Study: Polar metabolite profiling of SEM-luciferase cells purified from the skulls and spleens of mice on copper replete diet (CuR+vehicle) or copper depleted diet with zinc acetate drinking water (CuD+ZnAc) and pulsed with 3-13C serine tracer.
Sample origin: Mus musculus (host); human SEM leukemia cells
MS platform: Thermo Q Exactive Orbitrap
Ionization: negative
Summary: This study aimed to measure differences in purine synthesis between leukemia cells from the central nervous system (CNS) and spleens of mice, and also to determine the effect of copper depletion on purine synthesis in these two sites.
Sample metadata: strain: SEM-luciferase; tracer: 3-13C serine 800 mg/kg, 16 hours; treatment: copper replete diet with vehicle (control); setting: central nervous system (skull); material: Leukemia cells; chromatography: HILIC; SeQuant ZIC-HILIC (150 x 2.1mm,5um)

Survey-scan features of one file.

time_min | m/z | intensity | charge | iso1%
12.59 | 415.028 | 1.4e5 | - | -
12.59 | 139.023 | 1.3e5 | - | -
12.59 | 398.019 | 1.1e5 | - | -
12.59 | 178.051 | 9.0e4 | - | -
12.59 | 203.093 | 8.1e4 | - | -
12.61 | 392.049 | 8.2e5 | - | -
12.61 | 427.055 | 5.3e5 | - | -
12.61 | 293.016 | 3.4e5 | - | -
12.61 | 125.900 | 2.0e5 | - | -
12.61 | 115.999 | 1.9e5 | - | -
12.61 | 87.045 | 1.2e5 | - | -
12.61 | 219.987 | 1.2e5 | - | -
12.63 | 134.994 | 1.6e5 | - | -
12.63 | 189.125 | 1.4e5 | - | -
12.63 | 426.059 | 1.2e5 | - | -
12.63 | 72.009 | 8.9e4 | - | -
12.63 | 155.072 | 7.7e4 | - | -
12.65 | 254.992 | 1.8e5 | - | -
12.67 | 426.939 | 5.2e5 | - | -
12.67 | 321.048 | 3.5e5 | - | -
12.67 | 323.063 | 3.0e5 | - | -
12.67 | 182.046 | 9.9e4 | - | -
12.67 | 116.987 | 9.2e4 | - | -
12.67 | 228.161 | 7.9e4 | - | -
12.69 | 96.970 | 3.0e6 | - | -
12.69 | 313.041 | 7.6e5 | - | -
12.69 | 361.043 | 5.5e5 | - | -
12.69 | 131.083 | 2.5e5 | - | -
12.69 | 175.017 | 2.4e5 | - | -
12.69 | 268.047 | 1.6e5 | - | -
12.69 | 386.035 | 1.2e5 | - | -
12.69 | 235.122 | 1.2e5 | - | -
12.69 | 287.042 | 9.8e4 | - | -
12.71 | 101.025 | 2.7e6 | - | -
12.71 | 123.999 | 2.4e6 | - | -
12.71 | 175.033 | 2.0e5 | - | -
12.71 | 515.090 | 1.9e5 | - | -
12.71 | 167.035 | 1.1e5 | - | -
12.71 | 142.015 | 9.7e4 | - | -
12.71 | 74.007 | 9.0e4 | - | -
12.71 | 278.999 | 8.4e4 | - | -
12.73 | 337.043 | 2.1e6 | 1 | 12
12.73 | 388.946 | 4.4e5 | - | -
12.73 | 248.024 | 2.2e5 | - | -
12.73 | 225.041 | 1.5e5 | - | -
12.73 | 327.858 | 1.4e5 | - | -
12.73 | 382.024 | 1.0e5 | - | -
12.73 | 381.032 | 1.0e5 | - | -
12.73 | 412.959 | 9.5e4 | - | -
12.73 | 351.013 | 9.3e4 | - | -
12.75 | 197.980 | 2.9e5 | - | -
12.75 | 387.058 | 1.8e5 | - | -
12.75 | 204.034 | 1.4e5 | - | -
12.75 | 353.038 | 1.2e5 | - | -
12.75 | 318.048 | 1.0e5 | - | -
12.75 | 492.873 | 9.8e4 | - | -
12.75 | 154.960 | 9.4e4 | - | -
12.77 | 78.959 | 4.7e5 | - | -
12.77 | 138.969 | 2.3e5 | - | -
12.77 | 490.876 | 1.2e5 | - | -
12.77 | 235.046 | 1.2e5 | - | -
12.77 | 211.002 | 1.2e5 | - | -
12.77 | 166.044 | 1.1e5 | - | -
12.77 | 96.985 | 1.1e5 | - | -
12.77 | 127.015 | 9.3e4 | - | -
12.77 | 398.019 | 8.7e4 | - | -
12.77 | 100.012 | 7.8e4 | - | -
12.79 | 229.959 | 2.6e6 | 1 | 9
12.79 | 579.030 | 8.1e5 | 1 | 22
12.79 | 271.473 | 6.6e5 | - | -
12.79 | 543.969 | 3.0e5 | - | -
12.79 | 451.075 | 2.9e5 | - | -
12.79 | 125.900 | 2.4e5 | - | -
12.79 | 281.016 | 1.5e5 | - | -
12.79 | 641.937 | 1.2e5 | - | -
12.79 | 329.856 | 9.8e4 | - | -
12.79 | 176.936 | 8.9e4 | - | -
12.79 | 139.015 | 8.8e4 | - | -
12.79 | 182.965 | 8.1e4 | - | -
12.81 | 177.020 | 1.1e5 | - | -
12.81 | 463.987 | 9.5e4 | - | -
12.81 | 126.056 | 8.8e4 | - | -
12.83 | 362.053 | 4.2e5 | - | -
12.83 | 220.506 | 1.1e5 | - | -
12.83 | 272.472 | 1.0e5 | - | -
12.85 | 442.019 | 1.2e6 | 1 | 17
12.85 | 543.952 | 1.0e6 | 1 | 40
12.85 | 349.043 | 6.0e5 | 1 | 16
12.85 | 185.969 | 3.9e5 | - | -
12.85 | 271.975 | 2.6e5 | - | -
12.85 | 345.059 | 2.4e5 | - | -
12.87 | 312.009 | 1.5e5 | - | -
12.89 | 276.988 | 1.3e5 | - | -
12.89 | 186.041 | 9.0e4 | - | -
12.89 | 363.056 | 8.8e4 | - | -
12.89 | 271.229 | 8.5e4 | - | -
12.89 | 219.176 | 7.9e4 | - | -
12.91 | 348.030 | 2.2e6 | 1 | 22
12.91 | 185.010 | 1.8e5 | - | -
12.91 | 369.009 | 1.7e5 | - | -
12.91 | 198.017 | 1.2e5 | - | -
12.91 | 163.041 | 1.1e5 | - | -
12.91 | 231.973 | 9.4e4 | - | -
12.91 | 405.069 | 9.3e4 | - | -
12.91 | 421.064 | 9.3e4 | - | -
12.93 | 125.900 | 2.7e5 | - | -
12.93 | 305.063 | 2.5e5 | - | -
12.93 | 166.999 | 1.3e5 | - | -
12.93 | 347.005 | 1.1e5 | - | -
12.93 | 170.119 | 9.3e4 | - | -
12.93 | 243.015 | 9.3e4 | - | -
12.93 | 210.005 | 9.2e4 | - | -
12.93 | 293.998 | 7.8e4 | - | -
12.95 | 229.977 | 1.5e6 | - | -
12.95 | 231.015 | 3.1e5 | - | -
12.95 | 231.052 | 2.1e5 | - | -
12.95 | 223.025 | 1.2e5 | - | -
12.95 | 208.977 | 1.1e5 | - | -
12.95 | 375.039 | 9.1e4 | - | -
12.97 | 123.999 | 2.2e6 | - | -
12.97 | 245.031 | 1.7e6 | 1 | 10
12.97 | 187.966 | 6.6e5 | - | -
12.97 | 303.037 | 5.3e5 | - | -
12.97 | 397.965 | 2.8e5 | - | -
12.97 | 285.026 | 2.3e5 | - | -
12.97 | 301.021 | 1.7e5 | - | -
12.97 | 249.026 | 1.3e5 | - | -
12.97 | 313.999 | 1.2e5 | - | -
12.97 | 341.197 | 7.8e4 | - | -
12.98 | 101.025 | 2.6e6 | - | -
12.98 | 533.080 | 1.7e5 | - | -
12.98 | 185.046 | 1.2e5 | - | -
12.98 | 109.030 | 8.4e4 | - | -
12.98 | 368.057 | 7.8e4 | - | -
13.00 | 219.015 | 3.2e5 | - | -
13.00 | 143.976 | 3.1e5 | - | -
13.00 | 241.036 | 1.2e5 | - | -
13.00 | 139.023 | 9.4e4 | - | -
13.00 | 205.072 | 8.7e4 | - | -
13.02 | 197.980 | 1.9e5 | - | -
13.02 | 191.011 | 1.0e5 | - | -
13.02 | 213.041 | 9.9e4 | - | -
13.04 | 182.994 | 7.8e4 | - | -
13.04 | 199.098 | 7.8e4 | - | -
13.06 | 101.025 | 2.7e6 | - | -
13.06 | 139.004 | 2.4e5 | - | -
13.06 | 210.987 | 1.5e5 | - | -
13.06 | 211.026 | 8.4e4 | - | -
13.06 | 183.030 | 8.4e4 | - | -
13.08 | 142.999 | 1.9e6 | 1 | 5
13.08 | 226.030 | 1.2e6 | 2 | 17
13.08 | 475.050 | 1.5e5 | - | -
13.08 | 247.047 | 1.0e5 | - | -
13.08 | 165.067 | 8.9e4 | - | -
13.08 | 276.037 | 8.8e4 | - | -
13.08 | 193.036 | 8.3e4 | - | -
13.10 | 453.068 | 1.3e6 | 1 | 19
13.10 | 124.988 | 6.1e5 | - | -
13.10 | 197.996 | 2.4e5 | - | -
13.10 | 140.983 | 1.6e5 | - | -
13.10 | 227.093 | 1.0e5 | - | -
13.10 | 265.057 | 8.3e4 | - | -
13.10 | 130.088 | 8.0e4 | - | -
13.12 | 215.998 | 2.6e5 | - | -
13.12 | 100.004 | 1.8e5 | - | -
13.12 | 351.058 | 1.0e5 | - | -
13.12 | 118.023 | 9.8e4 | - | -
13.12 | 199.062 | 9.4e4 | - | -
13.12 | 228.932 | 8.2e4 | - | -
13.14 | 372.972 | 1.7e5 | - | -
13.14 | 182.965 | 1.1e5 | - | -
13.20 | 370.957 | 1.6e5 | - | -
13.20 | 407.029 | 8.2e4 | - | -
13.22 | 591.086 | 1.5e5 | - | -
13.22 | 373.023 | 1.1e5 | - | -
13.22 | 139.999 | 9.5e4 | - | -
13.24 | 297.884 | 5.5e5 | - | -
13.24 | 197.997 | 2.1e5 | - | -
13.24 | 197.980 | 1.7e5 | - | -
13.26 | 295.886 | 6.9e5 | - | -
13.26 | 367.053 | 5.4e5 | - | -
13.26 | 292.979 | 1.3e5 | - | -
13.26 | 299.881 | 1.2e5 | - | -
13.26 | 170.046 | 1.0e5 | - | -
13.28 | 365.038 | 1.6e5 | - | -
13.28 | 160.026 | 8.3e4 | - | -
13.28 | 95.986 | 8.1e4 | - | -
13.30 | 161.010 | 9.3e5 | - | -
13.32 | 231.948 | 2.1e5 | - | -
13.32 | 368.057 | 1.1e5 | - | -
13.32 | 162.894 | 8.9e4 | - | -
13.34 | 88.988 | 1.3e6 | - | -
13.34 | 175.033 | 2.1e5 | - | -
13.34 | 307.032 | 1.1e5 | - | -
13.34 | 154.004 | 9.9e4 | - | -
13.34 | 118.952 | 8.4e4 | - | -
13.36 | 145.015 | 2.2e6 | 1 | 6
13.36 | 228.994 | 1.4e5 | - | -
13.36 | 291.009 | 9.7e4 | - | -
13.36 | 166.044 | 8.1e4 | - | -
13.38 | 319.032 | 3.1e5 | - | -
13.38 | 125.900 | 2.6e5 | - | -
13.38 | 228.932 | 1.1e5 | - | -
13.38 | 226.000 | 1.0e5 | - | -
13.38 | 116.007 | 9.8e4 | - | -
13.38 | 272.985 | 9.0e4 | - | -
13.38 | 186.041 | 8.7e4 | - | -
13.40 | 250.948 | 1.2e5 | - | -
13.40 | 142.015 | 1.1e5 | - | -
13.42 | 175.018 | 1.9e5 | - | -
13.44 | 546.977 | 1.4e5 | - | -
13.44 | 387.058 | 9.6e4 | - | -
13.44 | 151.052 | 8.4e4 | - | -
13.44 | 231.088 | 8.4e4 | - | -
13.45 | 373.043 | 2.5e5 | - | -
13.45 | 208.986 | 1.3e5 | - | -
13.45 | 243.052 | 9.2e4 | - | -
13.45 | 196.026 | 9.0e4 | - | -
13.45 | 130.088 | 8.0e4 | - | -
13.49 | 112.988 | 7.7e5 | - | -
13.49 | 419.048 | 4.3e5 | - | -
13.49 | 199.025 | 1.1e5 | - | -
13.49 | 111.028 | 9.3e4 | - | -
13.51 | 345.059 | 2.2e5 | - | -
13.51 | 291.036 | 9.8e4 | - | -
13.51 | 213.041 | 9.2e4 | - | -
13.53 | 337.042 | 1.1e6 | 1 | 12
13.53 | 321.048 | 2.2e5 | - | -
13.53 | 215.020 | 1.3e5 | - | -
13.53 | 223.025 | 1.1e5 | - | -
13.53 | 166.999 | 1.1e5 | - | -
13.53 | 215.057 | 9.8e4 | - | -
13.53 | 74.007 | 9.7e4 | - | -
13.53 | 134.865 | 8.9e4 | - | -
13.53 | 368.057 | 7.7e4 | - | -
13.55 | 106.996 | 3.1e6 | - | -
13.55 | 257.031 | 4.3e5 | - | -
13.55 | 479.070 | 2.9e5 | - | -
13.55 | 178.051 | 1.1e5 | - | -
13.55 | 210.005 | 9.8e4 | - | -
13.55 | 198.041 | 8.8e4 | - | -
13.55 | 124.004 | 7.8e4 | - | -
13.57 | 110.025 | 1.7e6 | - | -
13.57 | 320.082 | 2.3e5 | - | -
13.57 | 178.999 | 1.5e5 | - | -
13.57 | 209.010 | 1.5e5 | - | -
13.57 | 261.062 | 1.3e5 | - | -
13.57 | 239.020 | 1.2e5 | - | -
13.57 | 461.059 | 1.1e5 | - | -
13.57 | 258.063 | 8.7e4 | - | -
13.59 | 240.052 | 2.8e6 | 1 | 13
13.59 | 159.528 | 2.2e6 | - | -
13.59 | 342.046 | 1.9e6 | 1 | 15
13.59 | 435.080 | 5.4e5 | 1 | 21
13.59 | 418.031 | 5.1e5 | - | -
13.59 | 172.062 | 4.8e5 | - | -
13.59 | 128.528 | 2.9e5 | - | -
13.59 | 358.020 | 2.3e5 | - | -
13.59 | 440.011 | 2.2e5 | - | -
13.59 | 203.057 | 1.9e5 | - | -
13.59 | 390.983 | 1.6e5 | - | -
13.59 | 641.135 | 1.3e5 | - | -
13.59 | 433.064 | 1.2e5 | - | -
13.59 | 516.949 | 1.2e5 | - | -
13.59 | 231.015 | 9.0e4 | - | -
13.61 | 216.052 | 1.7e6 | 1 | 13
13.61 | 331.032 | 3.8e5 | - | -
13.61 | 663.118 | 3.6e5 | 1 | 32
13.61 | 284.042 | 3.2e5 | - | -
13.61 | 197.010 | 2.9e5 | - | -
13.61 | 424.037 | 2.7e5 | - | -
13.61 | 715.946 | 1.6e5 | - | -
13.61 | 386.010 | 1.5e5 | - | -
13.61 | 449.059 | 9.5e4 | - | -
13.63 | 275.042 | 1.0e6 | 1 | 15
13.63 | 227.020 | 4.1e5 | - | -
13.63 | 196.062 | 2.9e5 | - | -
13.63 | 685.101 | 2.1e5 | - | -
13.63 | 396.972 | 2.0e5 | - | -
13.63 | 533.079 | 1.6e5 | - | -
13.63 | 461.994 | 1.4e5 | - | -
13.63 | 502.015 | 1.3e5 | - | -
13.63 | 214.072 | 1.0e5 | - | -
13.65 | 123.999 | 1.7e6 | - | -
13.65 | 364.027 | 4.5e5 | - | -
13.65 | 245.031 | 2.8e5 | - | -
13.65 | 160.030 | 2.7e5 | - | -
13.65 | 205.036 | 2.2e5 | - | -
13.65 | 273.062 | 1.4e5 | - | -
13.65 | 380.002 | 1.1e5 | - | -
13.65 | 219.176 | 9.0e4 | - | -
13.65 | 108.022 | 9.0e4 | - | -
13.65 | 349.043 | 8.9e4 | - | -
13.65 | 320.038 | 8.9e4 | - | -
13.65 | 328.049 | 8.4e4 | - | -
13.65 | 211.002 | 8.2e4 | - | -
13.67 | 197.978 | 1.7e5 | - | -
13.67 | 191.057 | 1.1e5 | - | -
13.67 | 228.161 | 8.9e4 | - | -
13.67 | 130.088 | 8.3e4 | - | -
13.69 | 291.073 | 1.1e5 | - | -
13.69 | 417.069 | 8.1e4 | - | -
13.71 | 74.007 | 9.2e4 | - | -
13.71 | 162.020 | 8.3e4 | - | -
13.71 | 141.031 | 7.9e4 | - | -
13.73 | 165.067 | 8.5e4 | - | -
13.73 | 193.015 | 7.8e4 | - | -
13.75 | 125.900 | 2.0e5 | - | -
13.75 | 125.995 | 9.5e4 | - | -
13.79 | 210.041 | 8.2e4 | - | -
13.79 | 104.036 | 7.9e4 | - | -
13.81 | 127.004 | 1.9e6 | - | -
13.81 | 196.026 | 9.5e4 | - | -
13.81 | 150.056 | 9.0e4 | - | -
13.83 | 145.099 | 1.5e6 | 1 | 8
13.83 | 112.988 | 5.2e5 | - | -
13.83 | 396.971 | 1.3e5 | - | -
13.83 | 185.091 | 8.1e4 | - | -
13.86 | 153.113 | 2.7e5 | - | -
13.86 | 144.976 | 9.7e4 | - | -
13.86 | 183.030 | 8.9e4 | - | -
13.86 | 150.002 | 8.7e4 | - | -
13.88 | 127.004 | 1.8e6 | - | -
13.88 | 273.026 | 3.6e5 | - | -
13.88 | 259.010 | 3.2e5 | - | -
13.88 | 171.988 | 1.3e5 | - | -
13.88 | 271.010 | 1.3e5 | - | -
13.88 | 337.332 | 1.3e5 | - | -
13.88 | 287.042 | 8.8e4 | - | -
13.88 | 163.041 | 8.1e4 | - | -
13.90 | 226.997 | 4.6e5 | - | -
13.92 | 197.996 | 1.5e5 | - | -
13.92 | 317.016 | 1.1e5 | - | -
13.92 | 124.004 | 7.9e4 | - | -
13.96 | 105.020 | 1.2e6 | - | -
13.96 | 563.951 | 1.3e5 | - | -
13.96 | 74.007 | 8.4e4 | - | -
13.98 | 125.900 | 2.6e5 | - | -
13.98 | 216.910 | 9.1e4 | - | -
14.00 | 210.973 | 2.8e5 | - | -
14.00 | 531.978 | 1.4e5 | - | -
14.00 | 139.040 | 7.8e4 | - | -
14.02 | 80.965 | 1.6e6 | - | -
14.02 | 112.988 | 6.2e5 | - | -
14.02 | 301.021 | 1.2e5 | - | -
14.02 | 125.007 | 9.7e4 | - | -
14.02 | 396.997 | 9.3e4 | - | -
14.02 | 179.047 | 8.8e4 | - | -
14.02 | 534.959 | 7.7e4 | - | -
14.04 | 199.062 | 9.1e4 | - | -
14.06 | 333.048 | 4.5e5 | - | -
14.06 | 285.026 | 2.7e5 | - | -
14.08 | 319.014 | 1.8e5 | - | -
14.08 | 349.043 | 1.5e5 | - | -
14.08 | 562.973 | 1.0e5 | - | -
14.10 | 206.164 | 8.3e4 | - | -
14.12 | 228.994 | 1.8e5 | - | -
14.12 | 174.013 | 9.2e4 | - | -
14.12 | 372.972 | 9.2e4 | - | -
14.18 | 112.988 | 5.3e5 | - | -
14.18 | 125.900 | 2.3e5 | - | -
14.20 | 101.025 | 2.1e6 | - | -
14.20 | 541.069 | 1.3e5 | - | -
14.20 | 261.062 | 9.3e4 | - | -
14.20 | 215.057 | 9.2e4 | - | -
14.20 | 141.031 | 9.1e4 | - | -
14.20 | 315.037 | 8.0e4 | - | -
14.22 | 442.934 | 4.6e5 | - | -
14.22 | 203.093 | 7.7e4 | - | -
14.24 | 175.017 | 1.5e5 | - | -
14.24 | 197.980 | 1.3e5 | - | -
14.24 | 140.983 | 8.0e4 | - | -
14.26 | 112.988 | 5.1e5 | - | -
14.26 | 431.048 | 1.4e5 | - | -
14.28 | 178.060 | 1.2e5 | - | -
14.28 | 91.030 | 8.0e4 | - | -
14.28 | 443.936 | 7.9e4 | - | -
14.28 | 210.005 | 7.9e4 | - | -
14.29 | 195.087 | 3.5e5 | - | -
14.35 | 505.979 | 1.7e5 | - | -
14.35 | 252.487 | 1.4e5 | - | -
14.35 | 205.095 | 1.3e5 | - | -
14.35 | 182.110 | 8.5e4 | - | -
14.37 | 131.083 | 8.1e5 | - | -
14.37 | 125.900 | 1.9e5 | - | -
14.37 | 197.997 | 1.6e5 | - | -
14.37 | 235.079 | 1.5e5 | - | -
14.39 | 183.113 | 1.7e6 | - | -
14.41 | 174.108 | 3.0e5 | - | -
14.41 | 138.094 | 2.5e5 | - | -
14.41 | 156.078 | 1.2e5 | - | -
14.41 | 231.088 | 7.9e4 | - | -
14.43 | 111.009 | 2.0e6 | - | -
14.43 | 80.965 | 1.4e6 | - | -
14.43 | 254.982 | 7.3e5 | - | -
14.43 | 196.977 | 1.8e5 | - | -
14.43 | 546.977 | 1.4e5 | - | -
14.43 | 102.002 | 8.5e4 | - | -
14.45 | 274.951 | 1.6e5 | - | -
14.47 | 207.052 | 8.5e4 | - | -
